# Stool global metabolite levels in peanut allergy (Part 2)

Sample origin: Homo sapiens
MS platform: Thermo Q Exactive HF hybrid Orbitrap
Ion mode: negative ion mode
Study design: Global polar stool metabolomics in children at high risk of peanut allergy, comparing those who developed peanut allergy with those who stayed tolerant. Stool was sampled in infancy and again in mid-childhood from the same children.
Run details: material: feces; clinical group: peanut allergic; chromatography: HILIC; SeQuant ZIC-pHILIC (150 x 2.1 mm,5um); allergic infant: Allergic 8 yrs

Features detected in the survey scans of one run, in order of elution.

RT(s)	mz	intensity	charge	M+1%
1256	122.9668	1.6e5	-	-
1256	115.0756	1.4e5	-	-
1256	140.9649	9.3e4	-	-
1258	143.1071	1.5e5	-	-
1258	121.0287	1.5e5	-	-
1259	129.0550	5.4e4	-	-
1259	89.0078	4.9e4	-	-
1260	89.0386	7.3e4	-	-
1260	91.0389	7.2e4	-	-
1260	111.0191	5.9e4	-	-
1267	145.0977	5.7e4	-	-
1268	116.9277	4.2e4	-	-
1271	89.0383	7.1e4	-	-
1272	129.0550	5.0e4	-	-
1272	89.0078	4.2e4	-	-
1275	180.9576	7.2e4	-	-
1281	89.0385	7.0e4	-	-
1285	89.0080	6.7e4	-	-
1285	89.0382	6.1e4	-	-
1289	94.9919	1.3e5	-	-
1289	98.9659	4.6e4	-	-
1291	89.0380	4.5e4	-	-
1291	98.0237	4.1e4	-	-
1294	93.0179	4.1e4	-	-
1295	122.9668	1.6e5	-	-
1295	89.0082	7.2e4	-	-
1295	111.0191	5.7e4	-	-
1298	95.9791	7.9e4	-	-
1298	89.0382	6.4e4	-	-
1299	74.9927	1.9e5	-	-
1313	89.0384	7.3e4	-	-
1314	111.0191	4.8e4	-	-
1315	89.0082	6.9e4	-	-
1319	129.0550	5.8e4	-	-
1319	93.0179	4.7e4	-	-
1323	87.0077	6.7e4	-	-
1326	89.0385	7.0e4	-	-
1326	111.0191	5.2e4	-	-
1327	122.9667	1.5e5	-	-
1328	89.0079	6.7e4	-	-
1331	101.0234	8.5e4	-	-
1332	174.9854	4.2e4	-	-
1335	122.9668	1.5e5	-	-
1338	91.0389	7.3e4	-	-
1340	129.0549	5.1e4	-	-
1341	101.0235	7.5e4	-	-
1344	111.0191	5.7e4	-	-
1344	246.9296	5.4e4	-	-
1344	89.0380	5.0e4	-	-
1345	129.0550	4.3e4	-	-
1345	116.9277	4.2e4	-	-
1346	161.0449	5.0e4	-	-
1348	89.0083	7.8e4	-	-
1348	96.9763	4.1e4	-	-
1353	111.0190	5.0e4	-	-
1354	89.0381	6.9e4	-	-
1358	121.0287	1.5e5	-	-
1362	143.1071	1.7e5	1	5
1362	129.0549	5.8e4	-	-
1362	111.0191	5.3e4	-	-
1363	89.0386	7.7e4	-	-
1368	122.9667	1.6e5	-	-
1369	91.0389	6.8e4	-	-
1376	89.0079	6.7e4	-	-
1376	161.0450	4.3e4	-	-
1376	96.9764	4.1e4	-	-
1377	143.1071	1.4e5	1	7
1381	117.0185	8.2e4	-	-
1381	89.0082	7.8e4	-	-
1381	93.0179	4.2e4	-	-
1382	262.9074	4.4e4	-	-
1384	89.0381	5.7e4	-	-
1385	111.0191	5.4e4	-	-
1388	222.9145	1.1e5	-	-
1389	91.0388	8.2e4	-	-
1389	89.0382	6.6e4	-	-
1393	96.9763	4.4e4	-	-
1394	89.0385	8.0e4	-	-
1402	111.0191	4.8e4	-	-
1414	89.0083	7.9e4	-	-
1415	117.0184	7.4e4	-	-
1417	101.0234	7.7e4	-	-
1417	93.0178	4.7e4	-	-
1421	96.9591	4.6e4	-	-
1426	111.0191	5.0e4	-	-
1430	89.0387	7.9e4	-	-
1434	89.0080	7.7e4	-	-
1434	89.0382	6.9e4	-	-
1442	247.9117	4.1e4	-	-
1443	156.9425	2.1e5	-	-
1443	140.9649	8.1e4	-	-
1443	89.0085	5.9e4	-	-
1444	117.0185	6.9e4	-	-
1444	111.0191	5.8e4	-	-
1446	91.0389	8.5e4	-	-
1447	89.0385	6.2e4	-	-
1448	161.0449	4.5e4	-	-
1451	89.0078	5.3e4	-	-
1454	111.0191	4.9e4	-	-
1455	89.0081	8.0e4	-	-
1455	89.0381	6.4e4	-	-
1462	89.0084	6.9e4	-	-
1466	89.0387	8.0e4	-	-
1467	116.9277	4.2e4	-	-
1469	89.0082	8.1e4	-	-
1471	129.0551	4.6e4	-	-
1472	122.9668	1.5e5	-	-
1473	117.0185	6.1e4	-	-
1478	74.9927	1.8e5	-	-
1478	95.9791	6.7e4	-	-
1484	134.9604	8.7e4	-	-
1485	288.8866	4.4e4	-	-
1486	105.9350	4.2e4	-	-
1487	89.0081	8.2e4	-	-
1489	161.0450	4.7e4	-	-
1491	171.1385	4.8e4	-	-
1493	89.0383	8.3e4	-	-
1495	98.9659	4.9e4	-	-
1496	328.8790	5.6e4	-	-
1499	117.0184	7.1e4	-	-
1499	101.0234	6.6e4	-	-
1502	116.0708	1.6e5	-	-
1502	88.0394	1.3e5	-	-
1502	129.0549	6.2e4	-	-
1502	111.0191	5.5e4	-	-
1503	394.8507	4.6e4	-	-
1504	89.0083	9.0e4	-	-
1510	101.0234	7.4e4	-	-
1512	111.0190	5.3e4	-	-
1514	89.0078	6.9e4	-	-
1515	89.0384	8.5e4	-	-
1518	336.8883	4.3e4	-	-
1519	101.0028	4.5e4	-	-
1520	89.0385	8.7e4	-	-
1520	117.0185	6.5e4	-	-
1522	101.0233	6.0e4	-	-
1524	291.8950	7.7e4	-	-
1524	111.0191	4.7e4	-	-
1526	93.0003	8.0e4	-	-
1526	100.9660	5.0e4	-	-
1526	128.0345	4.5e4	-	-
1526	98.9659	4.4e4	-	-
1527	89.0082	8.7e4	-	-
1527	89.0389	6.8e4	-	-
1531	117.0185	5.7e4	-	-
1531	101.0027	4.9e4	-	-
1532	88.0394	1.1e5	-	-
1533	115.0756	1.3e5	-	-
1535	250.9202	4.2e4	-	-
1536	311.8912	5.2e4	-	-
1536	98.0238	4.1e4	-	-
1537	91.0388	8.1e4	-	-
1545	92.0334	4.3e4	-	-
1546	89.0382	8.3e4	-	-
1548	128.0345	4.0e4	-	-
1549	117.0185	7.4e4	-	-
1550	121.0286	1.4e5	-	-
1550	100.9665	5.1e4	-	-
1550	105.9350	4.0e4	-	-
1552	89.0080	8.8e4	-	-
1554	89.0386	9.0e4	-	-
1554	91.0388	7.2e4	-	-
1555	176.0711	4.1e4	-	-
1557	89.0085	7.4e4	-	-
1558	101.0030	6.0e4	-	-
1560	171.1384	6.2e4	-	-
1560	101.0234	5.9e4	-	-
1560	364.8730	5.9e4	-	-
1564	101.9798	4.6e4	-	-
1566	89.0079	8.9e4	-	-
1566	111.0191	5.5e4	-	-
1566	93.0178	4.1e4	-	-
1567	89.0382	9.2e4	-	-
1567	101.0025	6.7e4	-	-
1568	397.8590	4.8e4	-	-
1570	484.8503	5.5e4	-	-
1570	98.9659	4.2e4	-	-
1570	76.9689	4.1e4	-	-
1571	91.0389	8.4e4	-	-
1571	98.9658	4.2e4	-	-
1572	334.8961	1.9e5	-	-
1572	95.9791	5.9e4	-	-
1572	440.8603	5.7e4	-	-
1572	145.9829	4.2e4	-	-
1573	367.8816	1.0e5	-	-
1573	84.9896	9.5e4	-	-
1573	129.0549	6.4e4	-	-
1573	96.9872	5.8e4	-	-
1575	89.0387	9.4e4	-	-
1575	100.9666	7.8e4	-	-
1575	101.9798	5.2e4	-	-
1577	80.0107	2.9e5	-	-
1577	140.9774	1.0e5	-	-
1577	111.0191	5.0e4	-	-
1577	96.9763	4.2e4	-	-
1579	156.9425	2.0e5	-	-
1579	272.9217	1.1e5	-	-
1579	96.9873	7.8e4	-	-
1579	206.9495	7.6e4	-	-
1579	612.7963	7.5e4	1	12
1579	506.8322	6.4e4	-	-
1579	824.7254	4.3e4	-	-
1580	400.8678	3.0e5	-	-
1580	294.9035	3.0e5	-	-
1580	356.9039	4.3e4	-	-
1581	347.8855	1.4e5	-	-
1581	100.9660	7.9e4	-	-
1582	101.9799	4.4e4	-	-
1582	128.0345	4.2e4	-	-
1584	89.0084	9.5e4	-	-
1589	92.0206	8.6e4	-	-
1589	417.8551	4.1e4	-	-
1594	121.0287	1.5e5	-	-
1594	89.0079	8.3e4	-	-
1594	344.8770	6.4e4	-	-
1595	134.9604	7.2e4	-	-
1595	92.0333	4.5e4	-	-
1596	89.0384	9.1e4	-	-
1596	93.0178	4.6e4	-	-
1600	180.9576	4.2e4	-	-
1608	91.0388	8.6e4	-	-
1609	143.1071	1.6e5	-	-
1609	89.0385	8.9e4	-	-
1609	117.0185	5.8e4	-	-
1609	111.0191	4.2e4	-	-
1610	134.9604	8.1e4	-	-
1613	92.0334	4.6e4	-	-
1616	93.0178	4.2e4	-	-
1617	89.0385	5.4e4	-	-
1618	111.0191	4.7e4	-	-
1620	89.0083	9.4e4	-	-
1620	89.0390	5.4e4	-	-
1621	117.0185	5.7e4	-	-
1621	129.0549	5.0e4	-	-
1626	89.0085	7.9e4	-	-
1628	93.0003	8.2e4	-	-
1628	117.0185	6.2e4	-	-
1629	89.0385	9.2e4	-	-
1630	90.0267	1.8e5	-	-
1630	88.0394	1.1e5	-	-
1630	310.8776	4.7e4	-	-
1631	101.0234	8.5e4	-	-
1631	244.9055	6.2e4	-	-
1633	121.0286	1.4e5	-	-
1633	87.0077	6.7e4	-	-
1634	204.9129	2.1e5	-	-
1634	115.0755	1.1e5	-	-
1636	260.8795	5.0e4	-	-
1637	117.0185	5.2e4	-	-
1637	162.9394	5.1e4	-	-
1637	111.0191	4.6e4	-	-
1638	162.9391	5.7e4	-	-
1639	101.0234	6.7e4	-	-
1639	89.0087	4.8e4	-	-
1642	161.9521	1.4e5	-	-
1644	89.0078	7.9e4	-	-
1644	171.1384	5.3e4	-	-
1645	161.9439	6.4e4	-	-
1647	115.0392	4.3e4	-	-
1648	140.0042	7.1e4	-	-
1648	198.9547	6.5e4	-	-
1648	111.0191	5.6e4	-	-
1648	161.9566	4.6e4	-	-
1648	87.0078	4.3e4	-	-
1650	116.9808	2.0e5	-	-
1650	160.9850	2.0e5	-	-
1650	160.9109	1.7e5	-	-
1650	121.0286	1.4e5	-	-
1650	129.0549	5.8e4	-	-
1650	92.0335	4.6e4	-	-
1650	134.9604	4.6e4	-	-
1650	96.0013	4.4e4	-	-
1651	200.9414	1.9e5	-	-
1651	123.9796	8.3e4	-	-
1651	117.9619	6.9e4	-	-
1651	128.0344	4.8e4	-	-
1651	161.0450	4.8e4	-	-
1651	165.0403	4.1e4	-	-
1652	116.9360	2.3e5	-	-
1652	174.9854	6.0e4	-	-
1652	95.9680	5.6e4	-	-
1654	282.8876	2.0e5	-	-
1654	74.9667	1.1e5	-	-
1654	101.0234	6.8e4	-	-
1654	92.0205	6.7e4	-	-
1654	95.9792	6.2e4	-	-
1654	238.8763	6.0e4	-	-
1654	96.9882	5.1e4	-	-
1654	92.0244	4.4e4	-	-
1654	96.9764	4.3e4	-	-
1655	100.9636	2.5e5	-	-
1655	474.7294	1.4e5	-	-
1655	261.9089	9.5e4	-	-
1655	118.9628	8.3e4	-	-
1655	161.9440	6.8e4	-	-
1655	256.8696	6.7e4	-	-
1655	238.8849	6.5e4	-	-
1655	674.6414	4.7e4	-	-
1655	210.8813	4.0e4	-	-
1656	144.9537	3.1e5	-	-
1656	116.9816	2.6e5	-	-
1656	182.9098	2.3e5	-	-
1656	116.0708	1.3e5	-	-
1656	89.0384	1.1e5	-	-
1656	140.0045	9.9e4	-	-
1656	96.0017	6.5e4	-	-
1656	422.7978	6.0e4	-	-
1656	91.0366	4.1e4	-	-
1657	536.7301	2.0e5	-	-
1657	91.0389	7.7e4	-	-
1657	183.9647	7.3e4	-	-
1657	171.1385	6.7e4	-	-
1657	93.0178	5.1e4	-	-
1657	612.6414	4.4e4	-	-
1657	596.6679	4.1e4	-	-
1659	438.7714	2.2e5	1	7
1659	498.7741	1.8e5	-	-
1659	156.9389	1.5e5	-	-
1659	294.8256	1.5e5	-	-
1659	159.9649	1.2e5	-	-
1659	376.7712	1.2e5	-	-
1659	512.6858	1.0e5	-	-
1659	636.6861	9.9e4	-	-
1659	240.8572	9.1e4	-	-
1659	538.7283	8.9e4	-	-
1659	598.7309	8.6e4	-	-
1659	184.9288	7.6e4	-	-
1659	172.9254	6.7e4	-	-
1659	458.7556	6.3e4	-	-
1659	638.6842	6.1e4	-	-
1659	320.8223	5.5e4	-	-
1659	262.9100	5.4e4	-	-
1659	278.8516	5.1e4	-	-
1659	179.9291	5.0e4	-	-
1659	432.7376	4.8e4	-	-
1659	131.0706	4.7e4	-	-
1659	282.8667	4.7e4	-	-
1659	514.6835	4.4e4	-	-
1659	184.9080	4.3e4	-	-
1660	276.8535	2.8e5	-	-
1660	420.7996	2.0e5	-	-
1660	358.7991	1.5e5	-	-
1660	254.8627	1.2e5	-	-
1660	382.8439	1.2e5	-	-
1660	123.9798	1.0e5	-	-
1660	476.7275	7.3e4	-	-
1660	414.7659	5.6e4	-	-
1660	166.9357	4.4e4	-	-
1661	198.8538	1.0e5	-	-
1661	139.9444	1.0e5	-	-
1661	89.0078	8.2e4	-	-
1661	236.7948	7.9e4	-	-
1661	117.9539	6.5e4	-	-
1661	95.9675	6.4e4	-	-
1661	340.8135	5.9e4	-	-
1661	244.8930	5.4e4	-	-
1661	138.9908	4.8e4	-	-
1661	72.9573	4.5e4	-	-
1661	360.7973	4.3e4	-	-
1662	119.0008	2.7e5	-	-
1662	116.9352	2.3e5	-	-
1662	101.0598	1.0e5	-	-
1662	430.7396	9.3e4	-	-
1662	115.9747	8.3e4	-	-
1662	500.7725	6.2e4	-	-
1662	98.9658	4.5e4	-	-
1662	574.6858	4.5e4	-	-
1664	160.9124	1.6e5	-	-
1664	244.9104	6.3e4	-	-
1664	520.7562	6.2e4	-	-
1664	128.0345	5.4e4	-	-
1664	176.0711	4.5e4	-	-
1665	100.9636	2.0e5	-	-
1665	222.8849	2.0e5	-	-
1665	74.9667	1.5e5	-	-
1665	93.0002	8.1e4	-	-
1665	101.0233	7.0e4	-	-
1665	161.9441	7.0e4	-	-
1665	111.0191	6.0e4	-	-
1665	194.9487	4.7e4	-	-
1666	160.9857	2.6e5	-	-
1666	116.9811	2.5e5	-	-
1666	98.0237	4.5e4	-	-
1666	238.8766	4.4e4	-	-
1667	97.9828	1.6e5	-	-
1667	161.9569	5.0e4	-	-
1668	121.0286	1.4e5	-	-
1668	89.0383	1.0e5	-	-
1668	91.0388	8.2e4	-	-
1668	95.9792	6.3e4	-	-
1668	115.9748	5.2e4	-	-
1668	496.7116	4.8e4	-	-
1670	129.0549	6.7e4	-	-
1670	118.9629	5.6e4	-	-
1671	117.9539	5.2e4	-	-
1672	160.9124	2.0e5	-	-
1672	244.9314	1.1e5	-	-
1672	89.0083	1.0e5	-	-
1672	139.9452	6.5e4	-	-
1672	96.9764	5.0e4	-	-
